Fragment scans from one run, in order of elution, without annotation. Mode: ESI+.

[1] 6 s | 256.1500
57.0705 <52>, 84.9599 <186>, 140.0683 <999>, 195.1401 <53>, 204.9322 <156>, 213.9230 <110>, 214.9180 <100>, 218.9260 <56>, 232.9283 <394>, 250.9396 <100>

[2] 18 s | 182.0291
72.9374 <76>, 113.9638 <657>, 116.9663 <130>, 130.9821 <168>, 131.9743 <310>, 141.9588 <147>, 144.9975 <118>, 159.0133 <999>, 159.9693 <158>, 160.0139 <102>

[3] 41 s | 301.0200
108.0684 <20>, 185.0822 <100>, 186.0901 <262>, 187.0938 <31>, 204.0323 <74>, 221.0591 <999>, 222.0625 <121>

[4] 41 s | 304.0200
107.0603 <32>, 108.0683 <26>, 185.0820 <119>, 186.0901 <326>, 187.0935 <49>, 206.0296 <66>, 221.0592 <134>, 222.0618 <27>, 223.0561 <999>, 224.0594 <154>

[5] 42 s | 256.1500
57.0705 <46>, 74.0967 <36>, 84.9600 <125>, 95.0857 <42>, 140.0684 <999>, 176.9386 <104>, 204.9337 <158>, 213.9231 <41>, 232.9291 <240>, 250.9392 <143>

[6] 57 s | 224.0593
108.0680 <111>, 155.9744 <79>, 156.9826 <26>, 177.9566 <61>, 185.0823 <383>, 186.0901 <999>, 187.0936 <154>, 188.0961 <25>, 200.9724 <70>, 224.0593 <402>

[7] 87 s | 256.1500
81.0701 <45>, 84.9599 <127>, 102.0916 <139>, 140.0682 <999>, 158.9276 <42>, 176.9386 <62>, 204.9341 <67>, 222.9441 <48>, 232.9277 <308>, 250.9384 <172>

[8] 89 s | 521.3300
102.0914 <999>, 103.0948 <37>, 175.0191 <43>, 204.0855 <35>, 302.1938 <62>, 485.3595 <839>, 486.3638 <247>

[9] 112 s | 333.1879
105.0335 <94>, 149.0599 <999>, 150.0632 <155>, 333.1882 <987>

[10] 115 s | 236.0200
57.0703 <53>, 90.9765 <26>, 105.0338 <16>, 131.0699 <15>, 152.9570 <15>, 179.1060 <19>, 196.1615 <15>, 201.0534 <71>, 213.9226 <72>, 236.0221 <999>

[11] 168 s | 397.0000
80.9481 <67>, 115.9249 <54>, 123.0410 <57>, 130.0170 <68>, 169.0632 <67>, 204.0326 <999>, 205.0360 <70>, 220.0277 <732>, 267.9940 <617>, 397.0038 <255>

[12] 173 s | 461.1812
81.0338 <34>, 83.0497 <30>, 111.0444 <72>, 112.1169 <22>, 129.0548 <36>, 133.0650 <999>, 134.0682 <68>, 147.0444 <133>, 163.0392 <183>, 433.7419 <20>

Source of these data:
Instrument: Q Exactive
Run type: blank
Method: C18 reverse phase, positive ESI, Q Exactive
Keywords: SEED, untargeted metabolomics, fecal
MassIVE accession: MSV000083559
